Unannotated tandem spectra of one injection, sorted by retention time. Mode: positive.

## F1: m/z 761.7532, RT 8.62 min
LARGE (> 20 %): 184.0740 644.6342 662.6450 761.7477. SMALL (≤ 20 %): 185.0761 264.2701 278.2878 310.3141 626.6242 744.5455.

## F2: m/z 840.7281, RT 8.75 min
LARGE (> 20 %): 660.6661 822.7132. SMALL (≤ 20 %): 100.1150 264.2677 642.6516 763.5010 775.5439 780.5242 782.5728 837.9969.

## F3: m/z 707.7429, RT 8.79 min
LARGE (> 20 %): 590.6140 608.6333 620.6313 662.6328 690.5946. SMALL (≤ 20 %): 88.1121 369.3534 468.4191 519.4558 524.4799.

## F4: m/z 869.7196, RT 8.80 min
LARGE (> 20 %): 782.5687 869.7128. SMALL (≤ 20 %): 100.1092 184.0707 185.0767 589.4980 784.5833 811.6091 852.6863 852.7369.

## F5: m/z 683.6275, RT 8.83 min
LARGE (> 20 %): 383.3185 384.3205 386.3509 409.3344 410.3423 578.5210. SMALL (≤ 20 %): 265.2563 385.3509 665.6650 672.6372.

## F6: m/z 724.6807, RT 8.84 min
LARGE (> 20 %): 74.0984 369.3522 633.6373 651.6445 724.6843. SMALL (≤ 20 %): 100.1113 264.2709 265.2733 361.2799 615.6299.

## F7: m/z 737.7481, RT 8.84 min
LARGE (> 20 %): 88.1132 632.6343 650.6411 737.7485. SMALL (≤ 20 %): 264.2679 282.2773 614.6259 638.6409.

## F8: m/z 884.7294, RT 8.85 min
LARGE (> 20 %): 884.7261. SMALL (≤ 20 %): 523.4697 549.4981 587.4703 589.4874 599.5115 601.5204 613.4784 849.6921 867.7156.

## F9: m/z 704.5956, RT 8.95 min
LARGE (> 20 %): 369.3540 669.5662. SMALL (≤ 20 %): 175.1457 184.0706 301.2189 367.3328 669.5457 704.6053.

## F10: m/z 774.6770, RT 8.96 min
LARGE (> 20 %): 88.1133 184.0724 369.3509 575.5288. SMALL (≤ 20 %): 88.0786 445.2076 460.3738 549.4757 601.5153 757.6066.

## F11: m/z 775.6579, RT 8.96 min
LARGE (> 20 %): 658.6566 715.4659 775.6495. SMALL (≤ 20 %): 59.0624 88.1164 184.0683 262.2460 445.2038 616.1743 676.6715.

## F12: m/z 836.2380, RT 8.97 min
LARGE (> 20 %): 836.2305. SMALL (≤ 20 %): 221.0867 223.0838 281.0555 328.9643 355.0681 357.0541 357.0722 358.0803 776.5751.

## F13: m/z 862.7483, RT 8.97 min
LARGE (> 20 %): 549.4880 827.7109 862.7438. SMALL (≤ 20 %): 261.2232 547.4686 571.4700 573.4863 575.5030 599.4972 809.7010.

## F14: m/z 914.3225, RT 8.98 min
LARGE (> 20 %): 878.7296 879.7454. SMALL (≤ 20 %): 575.4865 576.5112 597.4745 599.4989 601.5209 602.5196 861.7491.

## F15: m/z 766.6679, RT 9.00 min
LARGE (> 20 %): 88.1139 100.1135. SMALL (≤ 20 %): 83.0870 184.0716 581.5452 646.6411 648.6561 649.6556 667.6700 764.2891.

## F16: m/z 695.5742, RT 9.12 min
LARGE (> 20 %): 580.5386 695.5787. SMALL (≤ 20 %): 369.3517.

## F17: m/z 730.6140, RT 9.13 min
LARGE (> 20 %): 369.3528. SMALL (≤ 20 %): 161.1311 259.2445 287.2780 327.2334 665.4293 695.5591 695.5818.

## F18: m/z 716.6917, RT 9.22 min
LARGE (> 20 %): 59.0631 716.6899. SMALL (≤ 20 %): 282.2792 575.5020 578.5024.

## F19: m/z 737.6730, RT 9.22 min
LARGE (> 20 %): 437.3640 438.3672 439.3817 440.3854 463.3806 464.3824 520.4476 575.5073 576.5097. SMALL (≤ 20 %): 492.4155.

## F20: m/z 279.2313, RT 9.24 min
LARGE (> 20 %): 98.9763 149.0231 158.9965 159.0334 201.0460. SMALL (≤ 20 %): 173.0496 205.0903 219.0159 219.0544 219.0925.

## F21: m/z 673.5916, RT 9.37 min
LARGE (> 20 %): 367.3405 369.3526 673.5935. SMALL (≤ 20 %): 135.1164 161.1370 217.2024 243.2181 287.2717 305.2407 305.2556.

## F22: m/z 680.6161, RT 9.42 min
LARGE (> 20 %): 369.3494 663.4573 680.6227. SMALL (≤ 20 %): 277.2225 295.2285 495.2666 551.3145 551.3374 607.3892 663.5713.

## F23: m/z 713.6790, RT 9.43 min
LARGE (> 20 %): 439.3799 440.3830 467.4105 468.4142 495.4423 496.4456 524.4780 552.5080. SMALL (≤ 20 %): 523.4732 551.5013.

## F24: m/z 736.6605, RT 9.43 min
LARGE (> 20 %): 179.0009 431.2870 551.5002 701.5775 736.6516. SMALL (≤ 20 %): 463.3812 577.5235 683.5558 701.6428 719.5988.

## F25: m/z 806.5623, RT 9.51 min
LARGE (> 20 %): 59.0643 184.0738 577.5053 577.5253 623.4918 721.4733 747.4709 771.6581. SMALL (≤ 20 %): 743.4332 804.1607.

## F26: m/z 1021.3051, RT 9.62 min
LARGE (> 20 %): 1021.3077. SMALL (≤ 20 %): 59.0649.

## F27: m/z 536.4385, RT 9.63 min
LARGE (> 20 %): 273.1576 281.0521 308.1056 444.3858 536.4344. SMALL (≤ 20 %): 119.0838 157.1017 175.1510 183.1224 326.9650.

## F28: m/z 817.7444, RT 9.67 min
LARGE (> 20 %): 518.4289 519.4382 520.4440 521.4561 522.4604 546.4603 572.4745 574.4913 600.5051 800.6831.

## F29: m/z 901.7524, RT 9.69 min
LARGE (> 20 %): 100.1138 102.1329 520.5129 596.7746 597.7845 603.5412 612.8923 759.5799 841.4915 884.6902.

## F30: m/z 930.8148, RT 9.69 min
LARGE (> 20 %): 848.6835. SMALL (≤ 20 %): 88.1120 597.4987 610.5012 633.5344 819.5156 833.5385 845.6671 872.6874 895.6367.

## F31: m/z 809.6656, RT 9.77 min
LARGE (> 20 %): 809.6639. SMALL (≤ 20 %): 59.0631 184.0720 505.4199 577.5110 581.4613 626.5659 750.5162 750.5862 774.6102.

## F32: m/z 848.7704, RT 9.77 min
LARGE (> 20 %): 848.7652. SMALL (≤ 20 %): 74.0990 83.0872 100.1131 537.4955 592.4411 620.4694 761.5933 846.0039.

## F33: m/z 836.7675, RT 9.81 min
LARGE (> 20 %): 836.7590. SMALL (≤ 20 %): 88.0770 88.1133 100.1145 523.4726 549.4812 551.5033 577.5197 579.5411 605.5558.

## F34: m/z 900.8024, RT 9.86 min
LARGE (> 20 %): 900.7939. SMALL (≤ 20 %): 83.0865 100.1135 589.5212 619.4717 620.4779 622.4929 897.9134.

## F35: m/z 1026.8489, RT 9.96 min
LARGE (> 20 %): 1026.8561. SMALL (≤ 20 %): 100.1126 184.0726 185.0808 769.6702 770.6512 877.7518 1009.8517 1009.8719 1023.5620.

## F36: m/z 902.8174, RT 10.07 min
LARGE (> 20 %): 902.8098. SMALL (≤ 20 %): 83.0873 100.1132 575.5126 597.4843 598.4847 622.4858 624.5074.

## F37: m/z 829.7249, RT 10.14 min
LARGE (> 20 %): 573.4889 829.7267. SMALL (≤ 20 %): 313.2746 499.4616 547.4819 549.4871 551.5092 575.5069 601.5099 811.7256.

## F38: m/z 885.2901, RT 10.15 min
LARGE (> 20 %): 580.8304 581.8423 612.8851 866.8323 885.2881. SMALL (≤ 20 %): 563.5074 587.5028 589.5182 613.8912 868.7538.

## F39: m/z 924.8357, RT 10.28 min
LARGE (> 20 %): 575.5043 577.5195 601.5197 603.5352 625.5198 627.5353 651.5357 907.7764. SMALL (≤ 20 %): 313.2613 889.7656.

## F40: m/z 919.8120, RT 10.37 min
LARGE (> 20 %): 613.8923 614.8962. SMALL (≤ 20 %): 615.8990.

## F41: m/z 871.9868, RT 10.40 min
LARGE (> 20 %): 550.4837 572.6008 574.4965 574.5953 601.5258 854.7615 854.8317. SMALL (≤ 20 %): 576.4936 598.4888 599.4956.

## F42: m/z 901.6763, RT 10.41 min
LARGE (> 20 %): 599.5060 600.5090 601.5209 602.5236 603.5367 604.5396 884.7813. SMALL (≤ 20 %): 578.5251 627.5372 628.5403.

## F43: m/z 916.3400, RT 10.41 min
LARGE (> 20 %): 611.8785 612.8854 916.3417. SMALL (≤ 20 %): 610.8732 613.8894 614.8928.

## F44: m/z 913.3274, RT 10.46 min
LARGE (> 20 %): 264.2664 591.5325 608.8607 609.8664 610.8746 614.6247 625.5247 894.8656 913.3243. SMALL (≤ 20 %): 627.5353.

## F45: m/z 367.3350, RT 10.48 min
LARGE (> 20 %): 367.3396. SMALL (≤ 20 %): 88.1088 135.1236 159.1161 161.1307 173.1294 213.1529 241.1966 280.0826 280.1030.

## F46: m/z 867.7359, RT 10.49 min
LARGE (> 20 %): 867.7399. SMALL (≤ 20 %): 563.5294.

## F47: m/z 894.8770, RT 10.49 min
LARGE (> 20 %): 88.0771 88.1137. SMALL (≤ 20 %): 551.5009 552.5154 577.5266 578.5099 578.5315 589.5171 591.5381 612.5128.

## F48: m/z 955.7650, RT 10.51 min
LARGE (> 20 %): 577.5140 578.5293 604.5286 605.5350 606.5479 654.5645 656.5475 682.5868 895.6918 938.8079.

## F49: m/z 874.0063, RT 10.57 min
LARGE (> 20 %): 573.4854 575.4974 576.5012 578.5067 599.5031 600.5046 601.5169 856.7502. SMALL (≤ 20 %): 602.5316 856.8460.

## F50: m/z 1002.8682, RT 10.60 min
LARGE (> 20 %): 102.0915 116.1428 117.1499 577.5221 601.5213 681.5645 985.8167. SMALL (≤ 20 %): 88.1153 117.0998 897.8865.

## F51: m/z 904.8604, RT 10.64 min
LARGE (> 20 %): 602.5236 603.5300 604.5399 605.5433 606.5548 607.5595. SMALL (≤ 20 %): 575.5038 601.5206 631.5601 887.7980.

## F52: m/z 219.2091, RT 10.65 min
LARGE (> 20 %): 98.9771 158.9945 159.0333. SMALL (≤ 20 %): 54.9886 71.9553 177.9774.

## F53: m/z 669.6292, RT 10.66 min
LARGE (> 20 %): 369.3511 370.3557 371.3588 372.3620 669.6297. SMALL (≤ 20 %): 161.1328.

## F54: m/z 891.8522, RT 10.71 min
LARGE (> 20 %): 578.5221 590.5241 591.5352 592.5400 594.5530 603.5362 604.5393 618.5551. SMALL (≤ 20 %): 577.5193 617.5524.

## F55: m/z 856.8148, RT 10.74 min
LARGE (> 20 %): 554.5122 581.5391 582.5447 583.5486 856.8118. SMALL (≤ 20 %): 552.5032 553.5129 555.5150 580.5358 791.5606.

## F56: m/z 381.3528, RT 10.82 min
LARGE (> 20 %): 381.3528. SMALL (≤ 20 %): 159.1216 257.2268 280.0907.

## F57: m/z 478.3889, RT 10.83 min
LARGE (> 20 %): 88.1141 478.3865. SMALL (≤ 20 %): 88.0751 116.1437.

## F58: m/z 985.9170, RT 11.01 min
LARGE (> 20 %): 601.5173 602.5206 685.6103 686.6152 687.6284 688.6312 968.8768. SMALL (≤ 20 %): 603.5322 604.5367 630.5525.

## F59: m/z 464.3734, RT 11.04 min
LARGE (> 20 %): 74.0985 88.1141 343.0140 464.3789. SMALL (≤ 20 %): 341.0157 429.3750 431.0862.

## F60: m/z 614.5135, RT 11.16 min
LARGE (> 20 %): 100.1143 281.0078 563.3380 579.3795 597.3815 614.5208. SMALL (≤ 20 %): 252.9848 266.9960 295.0307 579.5341.

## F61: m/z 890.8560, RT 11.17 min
LARGE (> 20 %): 591.5707 593.5836 617.5848 890.8489. SMALL (≤ 20 %): 575.5043 589.5600 591.5343 603.5348 645.6111 873.8165.

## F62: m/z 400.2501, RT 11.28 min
LARGE (> 20 %): 88.1137. SMALL (≤ 20 %): 74.0971 88.0802 256.9673 338.9633 339.9619.

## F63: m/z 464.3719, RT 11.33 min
LARGE (> 20 %): 74.0991 447.1107 464.3715. SMALL (≤ 20 %): 84.0807 88.1094 223.0703 326.9939 343.0296 431.0855 447.2345.

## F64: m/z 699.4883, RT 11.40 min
LARGE (> 20 %): 579.5327 601.5150 699.4948. SMALL (≤ 20 %): 619.5289.

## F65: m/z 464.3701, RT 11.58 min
LARGE (> 20 %): 74.0984 327.0410 431.0993 464.3730. SMALL (≤ 20 %): 73.0515 88.1120 341.0128 341.9993 343.0115 447.1069.

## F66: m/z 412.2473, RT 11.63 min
LARGE (> 20 %): 100.1135 231.9400 376.9277 412.2474. SMALL (≤ 20 %): 83.0893 247.9508 307.9746 308.0168 351.9130 352.0163.

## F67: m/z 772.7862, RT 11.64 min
LARGE (> 20 %): 475.5254 755.7665 772.7931. SMALL (≤ 20 %): 184.0726 279.2293 298.2715 361.3792 492.5502 571.6185 643.6360.

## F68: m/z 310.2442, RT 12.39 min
LARGE (> 20 %): 237.1126 293.1765. SMALL (≤ 20 %): 88.1136 102.1282 180.8920 183.1880 250.2297 265.1838 265.9915 268.1630.

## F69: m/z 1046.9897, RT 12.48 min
LARGE (> 20 %): 661.6143 689.6464 747.7250 773.7433. SMALL (≤ 20 %): 577.5231 605.5547 633.5837 717.6758 745.7092.

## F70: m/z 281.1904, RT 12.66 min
LARGE (> 20 %): 98.9764 160.9891 220.9740 221.0468 239.1557. SMALL (≤ 20 %): 100.9731 100.9788 101.9517 161.0076 221.0890.

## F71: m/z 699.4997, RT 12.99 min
LARGE (> 20 %): 579.5349 601.5183 699.4952.

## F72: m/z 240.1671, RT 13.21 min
LARGE (> 20 %): 85.0415 127.0872 180.9784 240.1694. SMALL (≤ 20 %): 80.9477 149.0275 157.9754 198.0893.

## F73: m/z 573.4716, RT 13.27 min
LARGE (> 20 %): 59.0634.

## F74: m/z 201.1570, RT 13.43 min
LARGE (> 20 %): 98.9761 100.9574 159.9702 201.1593. SMALL (≤ 20 %): 99.9785 100.1147 118.9446 141.0005 142.0390 159.1154.

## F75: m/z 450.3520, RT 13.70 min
LARGE (> 20 %): 59.0638 88.1155 365.1021. SMALL (≤ 20 %): 60.0851 433.1433.

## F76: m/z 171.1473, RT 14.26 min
LARGE (> 20 %): 171.1492. SMALL (≤ 20 %): 55.0563 72.0468 84.0823 94.0621 104.9934 129.1000.

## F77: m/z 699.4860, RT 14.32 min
LARGE (> 20 %): 579.5324 601.5172 699.4952. SMALL (≤ 20 %): 639.1564.

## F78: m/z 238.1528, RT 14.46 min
LARGE (> 20 %): 196.1059 196.1381 238.1563. SMALL (≤ 20 %): 88.1107 88.1213 112.0477 155.0790 221.1524.

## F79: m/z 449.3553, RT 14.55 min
LARGE (> 20 %): 59.0637. SMALL (≤ 20 %): 268.9505.

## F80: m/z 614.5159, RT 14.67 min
LARGE (> 20 %): 100.1125 614.5155. SMALL (≤ 20 %): 266.9990 281.0139 295.0347 309.0457 563.3479 579.3754 597.3924 597.4442.

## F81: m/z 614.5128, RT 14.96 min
LARGE (> 20 %): 100.1129 614.5162. SMALL (≤ 20 %): 252.9828 267.0007 281.0151 295.0308 549.3366 563.3452 579.3730 597.3823.

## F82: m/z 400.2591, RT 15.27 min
LARGE (> 20 %): 88.1132 339.9672. SMALL (≤ 20 %): 74.0994 88.0754 128.9528 227.0269 279.9310 295.9652.

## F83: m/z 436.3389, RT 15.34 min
LARGE (> 20 %): 88.1133 149.0226 169.9074 213.9384 263.0529 271.9758 376.0272 391.2849. SMALL (≤ 20 %): 205.0100 332.0318.

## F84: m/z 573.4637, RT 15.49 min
LARGE (> 20 %): 59.0636 573.4706. SMALL (≤ 20 %): 513.2096.

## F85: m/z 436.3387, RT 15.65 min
LARGE (> 20 %): 149.0241 263.0535 271.9765 391.2865 436.3438. SMALL (≤ 20 %): 213.9362 296.9171 332.0265 348.0254 376.0251.

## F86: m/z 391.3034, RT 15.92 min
LARGE (> 20 %): 149.0231. SMALL (≤ 20 %): 167.0336 279.1587.

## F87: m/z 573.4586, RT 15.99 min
LARGE (> 20 %): 59.0626 573.4644. SMALL (≤ 20 %): 513.1819.

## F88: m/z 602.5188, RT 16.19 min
LARGE (> 20 %): 88.1132 602.5113. SMALL (≤ 20 %): 88.0773 100.1100 525.2188.

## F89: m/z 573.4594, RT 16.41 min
LARGE (> 20 %): 59.0634. SMALL (≤ 20 %): 513.1800 513.1992.

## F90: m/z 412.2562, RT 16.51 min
LARGE (> 20 %): 100.1128 412.2506. SMALL (≤ 20 %): 83.0869 88.1133 232.9251 239.0108 376.9276.

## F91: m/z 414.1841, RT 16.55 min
LARGE (> 20 %): 88.1136 353.9419 378.9220. SMALL (≤ 20 %): 88.0781 266.0342 302.1409 353.8988 354.0037 396.9218 414.1826.

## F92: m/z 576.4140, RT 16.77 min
LARGE (> 20 %): 576.4078. SMALL (≤ 20 %): 102.1277 133.0878 516.2142 517.2826 559.3818.

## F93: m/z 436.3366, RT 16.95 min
LARGE (> 20 %): 149.0227 263.0520 271.9766 348.0334 357.9348 376.0135 391.2830. SMALL (≤ 20 %): 213.9360 256.9581.

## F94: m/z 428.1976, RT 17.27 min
LARGE (> 20 %): 88.1133 100.1133 102.1286 323.9639 338.8600 345.9895 356.8667 367.8940 367.9445 367.9657.

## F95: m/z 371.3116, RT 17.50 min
LARGE (> 20 %): 59.0634 88.1130 267.0056 371.3167. SMALL (≤ 20 %): 102.1292 105.0290 129.0578 223.0437 355.0766.

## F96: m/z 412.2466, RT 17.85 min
LARGE (> 20 %): 100.1124 412.2486. SMALL (≤ 20 %): 55.0567 83.0914 162.9283 306.8425 326.9311.

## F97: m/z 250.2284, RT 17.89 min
LARGE (> 20 %): 100.1147 124.0887 164.9193 166.1357 208.1825 250.2249. SMALL (≤ 20 %): 83.0833 151.1257 208.1466.

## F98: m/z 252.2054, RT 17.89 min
LARGE (> 20 %): 109.0416 126.0652 168.1151 169.1061 210.1615 235.1715. SMALL (≤ 20 %): 108.0513 127.0447 150.0320 167.0818.

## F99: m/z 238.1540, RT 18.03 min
LARGE (> 20 %): 84.0817 177.9495 238.1515. SMALL (≤ 20 %): 56.9665 136.9208 136.9305 191.8692 196.1539 196.9180 197.0048.

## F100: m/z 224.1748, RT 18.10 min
LARGE (> 20 %): 165.0562 224.1739. SMALL (≤ 20 %): 82.0713 93.0678 140.0418 140.1212 160.1261 182.0962.

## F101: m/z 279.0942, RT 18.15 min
LARGE (> 20 %): 98.9759 158.9975 159.0330 201.0492 219.0517 219.0889 279.0939. SMALL (≤ 20 %): 149.0240 171.0333 177.9574.

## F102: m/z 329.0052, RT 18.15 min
LARGE (> 20 %): 98.9868 252.9947. SMALL (≤ 20 %): 80.9741.

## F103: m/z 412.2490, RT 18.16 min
LARGE (> 20 %): 100.1123 412.2452. SMALL (≤ 20 %): 83.0852 351.9612.

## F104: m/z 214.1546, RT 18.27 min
LARGE (> 20 %): 113.0329 155.0791 197.1162 197.1281 214.1534. SMALL (≤ 20 %): 85.0408 127.0946 128.0858 155.0097.

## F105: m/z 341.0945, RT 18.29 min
LARGE (> 20 %): 236.9397 280.9227 296.8635 296.9546 341.0945. SMALL (≤ 20 %): 132.9227 158.9132 176.9179 194.9261 238.9156.

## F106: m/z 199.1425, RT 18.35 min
LARGE (> 20 %): 98.9623 98.9763 157.9758 158.0108 180.9746 199.1421. SMALL (≤ 20 %): 113.9844 138.9674 140.0057 157.0992.

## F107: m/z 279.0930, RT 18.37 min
LARGE (> 20 %): 98.9769 158.9962 159.0332 219.0545 219.0912 279.0950. SMALL (≤ 20 %): 149.0251 201.0481 205.0889 219.0200.

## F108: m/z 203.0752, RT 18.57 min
LARGE (> 20 %): 82.9998 101.0120 143.0154 143.0572. SMALL (≤ 20 %): 120.9413 128.9509.

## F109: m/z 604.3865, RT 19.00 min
LARGE (> 20 %): 263.1633 604.3852. SMALL (≤ 20 %): 177.1274 207.1021 219.1339 219.1426 475.2292 475.2472 531.2968.

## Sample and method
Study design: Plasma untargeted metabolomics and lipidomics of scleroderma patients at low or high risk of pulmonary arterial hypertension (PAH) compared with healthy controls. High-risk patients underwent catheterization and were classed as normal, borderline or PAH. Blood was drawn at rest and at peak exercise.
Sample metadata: run type: pooled QC; method: reversed-phase LC-MS, positive mode, QTOF
Title: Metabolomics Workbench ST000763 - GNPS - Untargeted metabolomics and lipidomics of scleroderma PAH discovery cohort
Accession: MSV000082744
